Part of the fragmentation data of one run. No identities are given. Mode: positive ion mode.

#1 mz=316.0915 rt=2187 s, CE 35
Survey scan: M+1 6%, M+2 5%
{"peak_list": [[256.183, 0.14], [260.978, 1.00], [270.260, 0.19], [272.937, 0.21], [278.933, 0.27], [280.253, 0.13], [294.183, 0.12], [297.338, 0.44], [298.219, 0.25], [306.712, 0.13]]}

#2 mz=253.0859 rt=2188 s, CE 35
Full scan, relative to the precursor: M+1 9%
{"peak_list": [[103.080, 0.06], [129.156, 0.12], [151.126, 1.00], [152.123, 0.06], [197.163, 0.05], [212.195, 0.03], [225.168, 0.09], [235.223, 0.05], [238.012, 0.15], [239.130, 0.06]]}

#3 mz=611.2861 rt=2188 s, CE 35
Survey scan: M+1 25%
{"peak_list": [[195.094, 0.14], [397.362, 0.44], [398.297, 0.83], [399.260, 0.25], [437.205, 0.13], [448.283, 0.45], [449.235, 1.00], [450.238, 0.24], [578.247, 0.32], [579.253, 0.13]]}

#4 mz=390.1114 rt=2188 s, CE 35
{"peak_list": [[270.950, 0.22], [298.169, 0.17], [307.950, 1.00], [322.134, 0.64], [343.850, 0.41], [371.175, 0.21], [372.278, 0.84], [375.043, 0.21], [380.057, 0.17], [381.080, 0.19]]}

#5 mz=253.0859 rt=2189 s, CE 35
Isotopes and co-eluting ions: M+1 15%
{"peak_list": [[129.110, 0.07], [151.101, 1.00], [152.150, 0.08], [155.191, 0.04], [179.180, 0.04], [185.230, 0.09], [196.988, 0.08], [225.249, 0.13], [238.161, 0.14], [239.150, 0.06]]}

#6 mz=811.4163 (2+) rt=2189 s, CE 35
{"peak_list": [[680.073, 0.67], [680.983, 0.15], [722.645, 0.20], [736.294, 0.87], [737.045, 1.00], [788.157, 0.34], [793.504, 0.16], [801.778, 0.13], [1164.562, 0.28], [1165.553, 0.18]]}

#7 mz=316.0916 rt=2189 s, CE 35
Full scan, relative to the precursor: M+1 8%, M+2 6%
{"peak_list": [[260.932, 1.00], [270.176, 0.44], [271.960, 0.38], [272.948, 0.74], [275.078, 0.34], [279.295, 0.42], [288.256, 0.48], [297.089, 0.51], [298.140, 0.87], [300.271, 0.57]]}

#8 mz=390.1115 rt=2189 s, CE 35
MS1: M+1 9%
{"peak_list": [[149.148, 0.16], [297.070, 0.16], [298.041, 0.43], [308.057, 1.00], [321.783, 0.31], [343.382, 0.14], [344.264, 0.19], [372.392, 0.50], [375.095, 0.16], [386.895, 0.15]]}

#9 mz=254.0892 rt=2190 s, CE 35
{"peak_list": [[129.044, 0.08], [130.140, 0.10], [151.064, 1.00], [152.153, 0.80], [186.179, 0.12], [198.234, 0.10], [211.192, 0.06], [225.887, 0.12], [239.072, 0.14], [240.289, 0.14]]}

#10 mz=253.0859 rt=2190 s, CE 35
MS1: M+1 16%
{"peak_list": [[142.135, 0.03], [150.981, 1.00], [167.064, 0.04], [182.888, 0.04], [194.174, 0.04], [210.256, 0.04], [225.123, 0.12], [235.140, 0.03], [238.020, 0.16], [238.859, 0.04]]}

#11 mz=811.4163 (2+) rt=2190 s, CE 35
{"peak_list": [[666.061, 0.09], [680.111, 0.49], [681.173, 0.07], [722.612, 0.11], [736.598, 1.00], [737.606, 0.14], [788.127, 0.18], [1065.492, 0.07], [1164.540, 0.17], [1165.584, 0.09]]}

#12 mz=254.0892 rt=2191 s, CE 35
{"peak_list": [[129.156, 0.11], [130.093, 0.06], [151.097, 1.00], [152.120, 0.61], [153.191, 0.04], [198.137, 0.07], [199.130, 0.04], [226.115, 0.08], [238.099, 0.05], [239.175, 0.23]]}

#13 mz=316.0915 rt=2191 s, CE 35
{"peak_list": [[236.864, 0.20], [246.219, 1.00], [261.101, 0.92], [271.800, 0.66], [273.138, 0.89], [288.288, 0.54], [294.159, 0.22], [297.272, 0.49], [298.144, 0.62], [307.115, 0.23]]}

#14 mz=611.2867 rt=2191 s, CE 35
{"peak_list": [[195.122, 0.14], [366.249, 0.13], [397.259, 0.44], [398.293, 0.99], [399.273, 0.15], [437.181, 0.12], [448.228, 0.44], [449.232, 1.00], [450.220, 0.18], [578.276, 0.32]]}

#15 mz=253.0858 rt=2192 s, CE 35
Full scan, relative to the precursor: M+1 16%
{"peak_list": [[129.111, 0.20], [151.106, 1.00], [152.093, 0.08], [167.219, 0.04], [180.075, 0.02], [185.082, 0.03], [225.067, 0.02], [238.067, 0.10], [239.235, 0.05], [251.274, 0.02]]}

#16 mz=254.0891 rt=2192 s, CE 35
{"peak_list": [[129.107, 0.13], [151.060, 1.00], [152.119, 0.79], [153.128, 0.08], [179.190, 0.08], [180.216, 0.06], [197.987, 0.04], [226.071, 0.09], [238.130, 0.08], [239.113, 0.24]]}

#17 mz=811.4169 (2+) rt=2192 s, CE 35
{"peak_list": [[666.104, 0.13], [680.067, 0.45], [680.984, 0.11], [723.095, 0.08], [736.600, 1.00], [737.507, 0.18], [787.870, 0.09], [788.604, 0.11], [1164.564, 0.17], [1165.577, 0.10]]}

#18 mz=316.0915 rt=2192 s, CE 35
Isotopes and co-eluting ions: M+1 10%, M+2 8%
{"peak_list": [[246.062, 0.57], [253.207, 0.38], [260.921, 1.00], [273.195, 0.70], [287.192, 0.38], [288.276, 0.59], [297.170, 0.41], [298.236, 0.66], [301.332, 0.34], [301.949, 0.36]]}

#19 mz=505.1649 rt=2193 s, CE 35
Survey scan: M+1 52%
{"peak_list": [[253.191, 0.91], [401.240, 0.14], [413.228, 0.18], [446.758, 0.19], [459.301, 0.23], [468.932, 0.14], [473.167, 0.99], [487.288, 0.65], [488.879, 1.00], [489.882, 0.35]]}

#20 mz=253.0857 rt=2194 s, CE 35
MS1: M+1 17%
{"peak_list": [[129.088, 0.11], [151.146, 1.00], [166.086, 0.07], [167.195, 0.05], [181.922, 0.02], [185.195, 0.03], [194.239, 0.03], [225.209, 0.21], [238.128, 0.23], [239.076, 0.09]]}

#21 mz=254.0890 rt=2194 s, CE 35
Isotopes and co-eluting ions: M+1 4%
{"peak_list": [[129.001, 0.21], [130.111, 0.13], [151.004, 1.00], [152.043, 0.62], [153.051, 0.05], [166.199, 0.05], [167.204, 0.06], [226.147, 0.15], [239.097, 0.18], [251.220, 0.05]]}

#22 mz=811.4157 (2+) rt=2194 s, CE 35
{"peak_list": [[665.815, 0.10], [680.085, 0.78], [681.000, 0.17], [722.576, 0.21], [736.388, 1.00], [737.036, 0.90], [788.082, 0.29], [801.738, 0.13], [1164.502, 0.23], [1165.465, 0.15]]}

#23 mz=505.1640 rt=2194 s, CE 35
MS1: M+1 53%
{"peak_list": [[253.159, 1.00], [385.022, 0.04], [406.383, 0.04], [459.146, 0.05], [472.975, 0.16], [486.413, 0.06], [487.307, 0.13], [488.446, 0.06], [489.075, 0.17], [489.923, 0.04]]}

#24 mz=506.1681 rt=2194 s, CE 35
{"peak_list": [[253.008, 1.00], [254.181, 0.56], [273.784, 0.10], [370.277, 0.10], [459.775, 0.12], [474.112, 0.32], [488.314, 0.64], [489.699, 0.20], [490.844, 0.34], [491.562, 0.15]]}

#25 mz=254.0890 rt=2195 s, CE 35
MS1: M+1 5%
{"peak_list": [[123.079, 0.05], [151.184, 0.97], [152.158, 1.00], [153.190, 0.06], [156.181, 0.04], [186.008, 0.10], [198.124, 0.08], [226.060, 0.16], [239.028, 0.15], [240.128, 0.08]]}

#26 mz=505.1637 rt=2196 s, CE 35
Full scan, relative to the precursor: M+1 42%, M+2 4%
{"peak_list": [[253.202, 1.00], [321.294, 0.10], [400.981, 0.16], [459.371, 0.26], [460.917, 0.12], [472.918, 0.40], [487.245, 0.36], [487.947, 0.19], [489.071, 0.61], [490.212, 0.13]]}

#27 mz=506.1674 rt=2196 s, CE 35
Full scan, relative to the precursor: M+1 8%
{"peak_list": [[253.039, 0.92], [254.107, 1.00], [460.167, 0.06], [473.741, 0.09], [474.670, 0.03], [487.278, 0.05], [488.102, 0.13], [489.361, 0.03], [490.021, 0.07], [490.915, 0.03]]}

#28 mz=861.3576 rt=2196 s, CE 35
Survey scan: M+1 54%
{"peak_list": [[555.510, 0.13], [608.128, 0.13], [609.273, 1.00], [648.752, 0.17], [686.881, 0.25], [719.882, 0.14], [734.628, 0.83], [829.494, 0.33], [833.690, 0.24], [844.084, 0.14]]}

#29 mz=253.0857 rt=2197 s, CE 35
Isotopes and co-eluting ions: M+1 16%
{"peak_list": [[129.116, 0.12], [151.068, 1.00], [152.079, 0.07], [183.207, 0.04], [185.199, 0.06], [197.229, 0.05], [225.251, 0.08], [238.068, 0.15], [239.168, 0.10], [251.165, 0.04]]}

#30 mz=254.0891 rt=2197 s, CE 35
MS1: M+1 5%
{"peak_list": [[128.961, 0.05], [130.102, 0.14], [151.132, 1.00], [152.117, 0.57], [180.135, 0.09], [197.998, 0.05], [210.266, 0.05], [211.113, 0.05], [237.960, 0.05], [239.130, 0.19]]}

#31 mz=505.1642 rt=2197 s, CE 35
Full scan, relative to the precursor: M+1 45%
{"peak_list": [[253.115, 1.00], [283.018, 0.07], [313.195, 0.07], [399.431, 0.08], [406.087, 0.11], [406.999, 0.19], [473.143, 0.18], [486.413, 0.08], [487.174, 0.18], [488.859, 0.44]]}

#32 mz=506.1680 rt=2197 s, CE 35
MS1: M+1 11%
{"peak_list": [[253.103, 0.92], [254.104, 1.00], [473.067, 0.03], [474.071, 0.05], [488.376, 0.08], [489.889, 0.07]]}

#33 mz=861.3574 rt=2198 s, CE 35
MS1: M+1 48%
{"peak_list": [[560.218, 0.14], [576.992, 0.15], [608.130, 0.30], [609.096, 0.63], [734.456, 0.76], [735.089, 1.00], [787.549, 0.16], [829.814, 0.69], [842.980, 0.20], [843.863, 0.20]]}

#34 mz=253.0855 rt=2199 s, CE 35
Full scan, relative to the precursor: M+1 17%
{"peak_list": [[103.037, 0.03], [129.103, 0.13], [151.064, 1.00], [152.189, 0.08], [167.113, 0.04], [185.141, 0.04], [197.230, 0.05], [225.203, 0.12], [238.089, 0.14], [238.990, 0.05]]}

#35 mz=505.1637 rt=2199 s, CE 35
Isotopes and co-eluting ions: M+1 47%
{"peak_list": [[253.213, 1.00], [379.077, 0.04], [473.064, 0.08], [487.257, 0.07], [489.124, 0.08]]}

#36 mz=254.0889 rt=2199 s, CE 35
{"peak_list": [[103.139, 0.10], [130.161, 0.09], [151.031, 1.00], [152.090, 0.54], [153.099, 0.06], [167.086, 0.06], [183.106, 0.08], [208.234, 0.06], [226.222, 0.10], [239.119, 0.17]]}

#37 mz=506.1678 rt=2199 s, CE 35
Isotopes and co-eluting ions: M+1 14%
{"peak_list": [[253.083, 1.00], [254.096, 0.88], [473.400, 0.04], [474.215, 0.07], [487.213, 0.03], [488.195, 0.08], [489.216, 0.06], [490.046, 0.07]]}

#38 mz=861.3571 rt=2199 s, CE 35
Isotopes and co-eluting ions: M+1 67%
{"peak_list": [[432.900, 0.15], [563.045, 0.17], [608.261, 0.37], [609.314, 0.44], [713.841, 0.16], [734.460, 1.00], [779.032, 0.16], [784.736, 0.31], [829.324, 0.22], [843.008, 0.42]]}

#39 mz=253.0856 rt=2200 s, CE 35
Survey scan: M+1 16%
{"peak_list": [[123.143, 0.03], [129.151, 0.06], [151.014, 1.00], [152.148, 0.03], [184.930, 0.02], [197.198, 0.03], [225.127, 0.05], [226.182, 0.03], [238.126, 0.10], [239.148, 0.05]]}

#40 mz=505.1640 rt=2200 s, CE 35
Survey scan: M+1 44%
{"peak_list": [[253.112, 1.00], [357.225, 0.03], [375.325, 0.03], [379.148, 0.06], [440.287, 0.03], [473.158, 0.17], [484.309, 0.09], [487.328, 0.15], [488.957, 0.16], [490.838, 0.03]]}

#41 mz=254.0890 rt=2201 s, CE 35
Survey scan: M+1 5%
{"peak_list": [[147.136, 0.06], [150.980, 1.00], [152.126, 0.97], [170.114, 0.04], [187.240, 0.05], [212.105, 0.05], [226.214, 0.27], [227.274, 0.05], [238.076, 0.06], [239.182, 0.32]]}

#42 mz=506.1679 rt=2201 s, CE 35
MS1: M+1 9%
{"peak_list": [[253.087, 1.00], [254.153, 0.93], [379.378, 0.02], [473.151, 0.03], [474.168, 0.06], [487.272, 0.05], [488.173, 0.06], [489.286, 0.02], [490.065, 0.10]]}

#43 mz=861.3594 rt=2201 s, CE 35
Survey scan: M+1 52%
{"peak_list": [[324.797, 0.06], [608.131, 0.14], [608.978, 0.11], [695.710, 0.09], [734.709, 1.00], [772.316, 0.10], [806.432, 0.07], [829.340, 0.18], [843.535, 0.09], [851.547, 0.06]]}

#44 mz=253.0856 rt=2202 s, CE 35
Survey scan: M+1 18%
{"peak_list": [[103.140, 0.05], [129.148, 0.13], [151.036, 1.00], [152.050, 0.05], [167.162, 0.07], [185.240, 0.04], [225.118, 0.07], [225.967, 0.03], [238.149, 0.08], [239.115, 0.02]]}

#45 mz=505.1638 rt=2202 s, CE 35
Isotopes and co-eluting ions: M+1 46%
{"peak_list": [[253.169, 1.00], [459.158, 0.03], [473.086, 0.11], [487.041, 0.02], [489.088, 0.10]]}

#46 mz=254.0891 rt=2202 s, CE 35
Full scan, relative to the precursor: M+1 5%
{"peak_list": [[129.118, 0.11], [130.157, 0.07], [151.071, 1.00], [152.143, 0.93], [166.149, 0.05], [167.102, 0.07], [180.094, 0.09], [226.171, 0.11], [238.182, 0.05], [239.039, 0.17]]}

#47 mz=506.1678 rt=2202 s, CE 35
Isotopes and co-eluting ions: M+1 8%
{"peak_list": [[253.159, 0.98], [254.196, 1.00], [474.017, 0.04], [487.291, 0.02], [488.174, 0.03], [489.090, 0.02], [489.995, 0.04]]}

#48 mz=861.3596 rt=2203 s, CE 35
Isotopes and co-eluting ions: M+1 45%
{"peak_list": [[326.263, 0.09], [607.219, 0.15], [609.205, 0.24], [712.968, 0.15], [734.520, 1.00], [735.369, 0.34], [756.785, 0.12], [825.449, 0.16], [843.771, 0.21], [845.896, 0.11]]}

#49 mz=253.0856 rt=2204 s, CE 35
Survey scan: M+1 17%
{"peak_list": [[129.086, 0.09], [130.147, 0.03], [151.087, 1.00], [152.099, 0.10], [155.199, 0.03], [167.208, 0.02], [197.113, 0.04], [225.047, 0.09], [238.205, 0.25], [239.114, 0.02]]}

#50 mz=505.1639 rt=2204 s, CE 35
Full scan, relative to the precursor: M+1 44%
{"peak_list": [[253.054, 1.00], [473.081, 0.03], [488.996, 0.04]]}

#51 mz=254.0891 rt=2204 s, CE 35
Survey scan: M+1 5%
{"peak_list": [[129.108, 0.21], [151.091, 1.00], [152.047, 0.83], [153.197, 0.06], [167.210, 0.05], [182.098, 0.04], [198.176, 0.10], [226.193, 0.11], [239.100, 0.24], [240.277, 0.10]]}

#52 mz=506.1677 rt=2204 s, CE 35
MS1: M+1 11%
{"peak_list": [[253.096, 1.00], [254.197, 0.85], [473.493, 0.03], [474.206, 0.03], [487.227, 0.03], [488.241, 0.07], [489.847, 0.12], [490.819, 0.02]]}

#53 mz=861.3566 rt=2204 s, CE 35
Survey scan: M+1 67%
{"peak_list": [[324.857, 0.08], [608.140, 0.20], [609.123, 0.66], [724.802, 0.09], [734.855, 1.00], [764.936, 0.10], [825.632, 0.17], [829.508, 0.35], [842.549, 0.11], [847.375, 0.10]]}

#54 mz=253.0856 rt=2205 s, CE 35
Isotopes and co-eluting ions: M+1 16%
{"peak_list": [[102.979, 0.03], [129.163, 0.09], [151.091, 1.00], [152.076, 0.11], [169.166, 0.04], [179.006, 0.07], [197.134, 0.08], [225.191, 0.19], [238.072, 0.24], [239.241, 0.13]]}

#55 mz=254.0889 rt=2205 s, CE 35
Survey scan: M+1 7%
{"peak_list": [[129.017, 0.05], [130.096, 0.12], [151.128, 1.00], [152.137, 0.87], [153.003, 0.10], [170.208, 0.05], [180.153, 0.05], [198.142, 0.11], [226.161, 0.19], [239.235, 0.20]]}

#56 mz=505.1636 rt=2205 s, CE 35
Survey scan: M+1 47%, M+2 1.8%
{"peak_list": [[253.269, 1.00], [378.761, 0.56], [401.003, 0.19], [419.312, 0.20], [459.140, 0.23], [472.933, 0.38], [487.425, 0.63], [488.374, 0.24], [489.089, 0.77], [496.657, 0.52]]}

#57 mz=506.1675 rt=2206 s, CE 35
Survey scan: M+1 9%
{"peak_list": [[253.247, 1.00], [254.230, 0.84], [306.946, 0.25], [324.790, 0.18], [460.175, 0.16], [473.334, 0.20], [474.122, 0.84], [487.867, 0.71], [489.944, 0.75], [491.050, 0.34]]}

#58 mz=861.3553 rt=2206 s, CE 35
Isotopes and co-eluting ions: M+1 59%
{"peak_list": [[608.124, 0.41], [731.425, 0.28], [734.559, 1.00], [735.211, 0.72], [750.475, 0.62], [797.726, 0.35], [829.680, 0.95], [843.322, 0.53], [843.930, 0.28], [851.914, 0.26]]}

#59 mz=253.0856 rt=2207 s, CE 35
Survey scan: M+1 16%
{"peak_list": [[129.057, 0.06], [151.087, 1.00], [167.014, 0.04], [168.886, 0.02], [185.102, 0.03], [197.194, 0.11], [225.155, 0.09], [238.061, 0.20]]}

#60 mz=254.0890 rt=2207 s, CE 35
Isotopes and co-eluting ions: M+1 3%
{"peak_list": [[129.083, 0.07], [130.120, 0.08], [151.028, 1.00], [152.121, 0.86], [167.957, 0.12], [179.886, 0.06], [198.155, 0.16], [226.283, 0.12], [239.109, 0.16], [240.207, 0.06]]}

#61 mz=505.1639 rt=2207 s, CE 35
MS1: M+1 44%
{"peak_list": [[253.210, 1.00], [398.683, 0.08], [459.280, 0.07], [461.377, 0.07], [472.985, 0.40], [486.676, 0.24], [487.395, 0.23], [488.922, 0.31], [489.857, 0.16], [491.093, 0.15]]}

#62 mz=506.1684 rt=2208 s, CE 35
{"peak_list": [[253.102, 1.00], [254.178, 0.70], [447.689, 0.16], [460.094, 0.33], [461.340, 0.25], [474.232, 0.51], [487.911, 0.54], [488.884, 0.16], [489.952, 0.64], [490.915, 0.38]]}

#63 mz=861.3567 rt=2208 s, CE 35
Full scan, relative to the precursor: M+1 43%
{"peak_list": [[608.463, 0.30], [609.269, 0.48], [681.389, 0.24], [814.834, 0.34], [825.433, 0.37], [829.406, 1.00], [840.231, 0.28], [841.966, 0.28], [842.672, 0.29], [845.590, 0.36]]}

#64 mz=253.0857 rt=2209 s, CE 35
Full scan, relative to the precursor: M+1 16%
{"peak_list": [[109.144, 0.04], [123.091, 0.02], [128.950, 0.10], [151.081, 1.00], [167.011, 0.02], [197.204, 0.05], [225.085, 0.13], [238.157, 0.17]]}

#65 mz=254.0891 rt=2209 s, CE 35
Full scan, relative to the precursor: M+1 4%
{"peak_list": [[129.032, 0.21], [129.993, 0.08], [151.097, 1.00], [152.063, 0.62], [168.200, 0.08], [179.210, 0.07], [180.112, 0.07], [238.194, 0.07], [239.188, 0.17], [240.189, 0.06]]}

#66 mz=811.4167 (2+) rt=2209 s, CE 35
{"peak_list": [[666.050, 0.14], [680.120, 0.51], [681.094, 0.08], [722.611, 0.12], [736.588, 1.00], [737.523, 0.19], [787.822, 0.10], [788.538, 0.14], [1164.559, 0.15], [1165.547, 0.10]]}

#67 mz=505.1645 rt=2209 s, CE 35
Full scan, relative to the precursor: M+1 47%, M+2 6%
{"peak_list": [[253.139, 0.10], [269.886, 0.11], [444.830, 0.19], [458.981, 0.38], [473.106, 0.59], [487.033, 0.84], [488.877, 1.00], [489.932, 0.17], [490.862, 0.10], [497.561, 0.11]]}

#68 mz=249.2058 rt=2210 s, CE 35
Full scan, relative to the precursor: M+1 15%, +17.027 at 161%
{"peak_list": [[101.106, 0.06], [114.974, 0.33], [117.119, 0.12], [173.068, 1.00], [175.020, 0.03], [205.038, 0.04], [230.835, 0.04]]}

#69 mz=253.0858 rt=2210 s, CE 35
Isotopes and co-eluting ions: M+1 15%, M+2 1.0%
{"peak_list": [[129.098, 0.11], [141.146, 0.03], [151.120, 1.00], [152.017, 0.09], [194.227, 0.03], [197.235, 0.05], [225.080, 0.13], [238.165, 0.19], [239.181, 0.13]]}

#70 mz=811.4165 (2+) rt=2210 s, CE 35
{"peak_list": [[680.098, 0.52], [680.967, 0.10], [722.400, 0.08], [736.577, 1.00], [737.471, 0.19], [788.098, 0.19], [793.629, 0.08], [1065.516, 0.08], [1164.550, 0.16], [1165.529, 0.10]]}

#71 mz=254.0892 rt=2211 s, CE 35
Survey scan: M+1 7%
{"peak_list": [[129.003, 0.08], [130.097, 0.10], [151.102, 1.00], [152.074, 0.75], [153.091, 0.04], [185.136, 0.03], [225.171, 0.07], [226.135, 0.14], [239.178, 0.14], [252.126, 0.09]]}

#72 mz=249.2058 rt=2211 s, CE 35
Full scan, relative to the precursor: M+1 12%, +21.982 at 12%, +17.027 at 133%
{"peak_list": [[101.114, 0.05], [115.052, 0.26], [117.121, 0.10], [173.099, 1.00], [175.051, 0.04], [205.074, 0.04], [231.067, 0.05]]}

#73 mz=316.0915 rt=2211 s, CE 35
{"peak_list": [[258.247, 0.13], [260.902, 1.00], [272.010, 0.11], [272.943, 0.53], [273.921, 0.17], [282.960, 0.19], [284.765, 0.15], [286.119, 0.22], [288.176, 0.16], [308.781, 0.14]]}

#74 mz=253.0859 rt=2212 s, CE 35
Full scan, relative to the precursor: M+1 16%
{"peak_list": [[129.073, 0.12], [151.066, 1.00], [151.958, 0.08], [169.202, 0.03], [179.091, 0.06], [181.999, 0.04], [185.217, 0.07], [225.051, 0.12], [238.149, 0.11], [238.933, 0.07]]}

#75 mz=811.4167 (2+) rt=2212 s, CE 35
{"peak_list": [[666.563, 0.08], [680.121, 0.50], [680.967, 0.09], [722.611, 0.11], [736.590, 1.00], [737.428, 0.16], [788.130, 0.18], [1164.506, 0.18], [1165.553, 0.10], [1221.641, 0.09]]}

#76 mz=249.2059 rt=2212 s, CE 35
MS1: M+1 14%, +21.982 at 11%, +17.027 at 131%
{"peak_list": [[101.009, 0.06], [117.124, 0.12], [172.998, 1.00], [175.046, 0.06], [204.926, 0.04], [230.910, 0.04]]}

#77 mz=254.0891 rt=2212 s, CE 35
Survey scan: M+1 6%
{"peak_list": [[130.132, 0.11], [151.066, 1.00], [152.139, 0.82], [198.212, 0.08], [208.024, 0.08], [224.882, 0.14], [226.099, 0.10], [238.144, 0.10], [239.072, 0.26], [240.100, 0.08]]}

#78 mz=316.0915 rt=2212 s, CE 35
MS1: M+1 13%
{"peak_list": [[260.977, 1.00], [273.146, 0.69], [273.991, 0.32], [279.215, 0.26], [285.327, 0.17], [288.203, 0.38], [297.229, 0.43], [298.117, 0.36], [302.166, 0.19], [308.196, 0.26]]}

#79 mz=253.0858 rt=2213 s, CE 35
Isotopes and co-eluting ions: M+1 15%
{"peak_list": [[107.092, 0.02], [129.096, 0.23], [151.040, 1.00], [152.181, 0.09], [164.971, 0.04], [166.206, 0.04], [169.067, 0.03], [225.243, 0.04], [238.159, 0.37], [244.273, 0.04]]}

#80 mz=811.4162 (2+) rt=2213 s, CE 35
{"peak_list": [[666.038, 0.14], [680.101, 0.48], [722.669, 0.12], [736.593, 1.00], [737.519, 0.23], [788.090, 0.19], [793.093, 0.06], [1065.502, 0.08], [1164.512, 0.18], [1165.567, 0.12]]}

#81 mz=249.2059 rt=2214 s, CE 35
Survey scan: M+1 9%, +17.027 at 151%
{"peak_list": [[101.037, 0.04], [117.020, 0.09], [173.075, 1.00], [175.019, 0.06], [204.976, 0.03], [230.938, 0.07]]}

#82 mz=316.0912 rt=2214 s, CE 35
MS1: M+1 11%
{"peak_list": [[257.160, 0.16], [261.116, 1.00], [270.296, 0.16], [273.015, 0.27], [275.077, 0.18], [279.113, 0.30], [287.812, 0.23], [295.006, 0.17], [301.139, 0.17], [306.730, 0.24]]}

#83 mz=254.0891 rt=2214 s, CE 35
{"peak_list": [[129.130, 0.09], [130.132, 0.14], [151.024, 1.00], [152.088, 0.78], [180.149, 0.10], [198.230, 0.08], [225.190, 0.09], [226.176, 0.14], [238.222, 0.07], [239.188, 0.18]]}

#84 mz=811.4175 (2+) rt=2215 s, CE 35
{"peak_list": [[666.133, 0.21], [679.806, 0.43], [680.506, 0.46], [722.601, 0.14], [736.316, 0.87], [737.054, 1.00], [788.125, 0.26], [1164.514, 0.25], [1165.572, 0.16], [1221.523, 0.12]]}

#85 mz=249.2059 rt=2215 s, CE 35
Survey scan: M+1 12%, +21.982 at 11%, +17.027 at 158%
{"peak_list": [[101.023, 0.05], [115.004, 0.44], [117.126, 0.12], [173.179, 1.00], [175.035, 0.05], [205.096, 0.05], [230.912, 0.04]]}

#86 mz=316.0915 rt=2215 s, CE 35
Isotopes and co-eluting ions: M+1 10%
{"peak_list": [[258.282, 0.37], [260.981, 0.74], [270.266, 0.37], [272.330, 0.37], [278.936, 0.44], [288.001, 0.71], [297.283, 1.00], [298.227, 0.80], [300.241, 0.36], [307.089, 0.42]]}

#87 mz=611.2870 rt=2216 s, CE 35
{"peak_list": [[195.062, 0.14], [366.235, 0.11], [397.272, 0.49], [398.240, 0.97], [399.211, 0.21], [437.206, 0.12], [448.171, 0.47], [449.182, 1.00], [450.193, 0.24], [578.265, 0.29]]}

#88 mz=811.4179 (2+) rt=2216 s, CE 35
{"peak_list": [[666.072, 0.14], [679.822, 0.25], [680.492, 0.28], [722.634, 0.14], [736.591, 1.00], [737.658, 0.16], [788.065, 0.21], [793.121, 0.08], [1164.570, 0.14], [1165.598, 0.10]]}

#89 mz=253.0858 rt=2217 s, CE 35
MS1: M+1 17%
{"peak_list": [[129.143, 0.09], [147.176, 0.04], [151.096, 1.00], [155.086, 0.04], [197.228, 0.05], [225.213, 0.09], [235.266, 0.04], [238.084, 0.22], [239.028, 0.05], [244.720, 0.03]]}

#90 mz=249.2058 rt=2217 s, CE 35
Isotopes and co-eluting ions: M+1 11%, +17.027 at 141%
{"peak_list": [[100.991, 0.06], [115.084, 0.33], [117.021, 0.11], [173.014, 1.00], [175.210, 0.03], [204.993, 0.04], [230.921, 0.06]]}

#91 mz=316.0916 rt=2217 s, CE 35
{"peak_list": [[260.876, 1.00], [261.731, 0.24], [270.100, 0.18], [273.080, 0.21], [279.296, 0.17], [284.244, 0.19], [287.765, 0.39], [295.093, 0.15], [297.673, 0.30], [298.339, 0.29]]}

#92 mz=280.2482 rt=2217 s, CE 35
{"peak_list": [[249.022, 0.29], [265.070, 1.00]]}

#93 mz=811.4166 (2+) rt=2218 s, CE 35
{"peak_list": [[665.999, 0.20], [679.802, 0.46], [680.534, 0.50], [722.629, 0.20], [736.253, 0.89], [737.036, 1.00], [788.065, 0.31], [793.101, 0.13], [1164.494, 0.23], [1165.538, 0.17]]}

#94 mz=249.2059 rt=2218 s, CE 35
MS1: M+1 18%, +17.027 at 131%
{"peak_list": [[114.968, 0.33], [117.076, 0.08], [173.038, 1.00], [174.950, 0.06], [205.107, 0.06], [230.931, 0.06]]}

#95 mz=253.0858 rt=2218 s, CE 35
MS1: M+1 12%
{"peak_list": [[95.103, 0.06], [129.048, 0.13], [151.001, 1.00], [151.949, 0.04], [169.070, 0.04], [185.152, 0.03], [225.271, 0.17], [235.184, 0.06], [238.032, 0.14], [239.033, 0.04]]}

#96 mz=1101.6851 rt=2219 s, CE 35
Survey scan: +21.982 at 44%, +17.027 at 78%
{"peak_list": [[339.275, 0.12], [485.320, 0.16], [486.261, 0.20], [607.389, 0.11], [647.355, 0.22], [648.372, 0.29], [665.257, 0.72], [666.260, 1.00], [1044.483, 0.23], [1084.607, 0.38]]}

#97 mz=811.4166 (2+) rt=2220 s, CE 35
{"peak_list": [[666.551, 0.10], [680.092, 0.46], [681.041, 0.11], [722.664, 0.11], [736.592, 1.00], [737.506, 0.18], [788.099, 0.17], [793.574, 0.10], [1164.539, 0.16], [1165.509, 0.11]]}

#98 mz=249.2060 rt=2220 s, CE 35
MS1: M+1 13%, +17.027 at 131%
{"peak_list": [[101.066, 0.06], [115.019, 0.33], [117.002, 0.11], [173.028, 1.00], [175.059, 0.05], [205.024, 0.05], [231.092, 0.04]]}

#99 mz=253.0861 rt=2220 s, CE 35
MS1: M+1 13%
{"peak_list": [[103.068, 0.03], [129.153, 0.08], [151.088, 1.00], [171.147, 0.04], [185.225, 0.05], [197.218, 0.03], [207.241, 0.03], [225.234, 0.07], [238.209, 0.09], [245.154, 0.04]]}

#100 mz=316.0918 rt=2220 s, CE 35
{"peak_list": [[261.046, 1.00], [272.026, 0.34], [272.955, 0.59], [274.184, 0.52], [288.037, 0.42], [297.188, 0.50], [298.020, 0.86], [300.322, 0.61], [307.156, 0.48], [308.120, 0.44]]}

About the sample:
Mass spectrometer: LTQ-FT (Thermo Fisher Scientific)
This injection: blank or medium control
Dataset: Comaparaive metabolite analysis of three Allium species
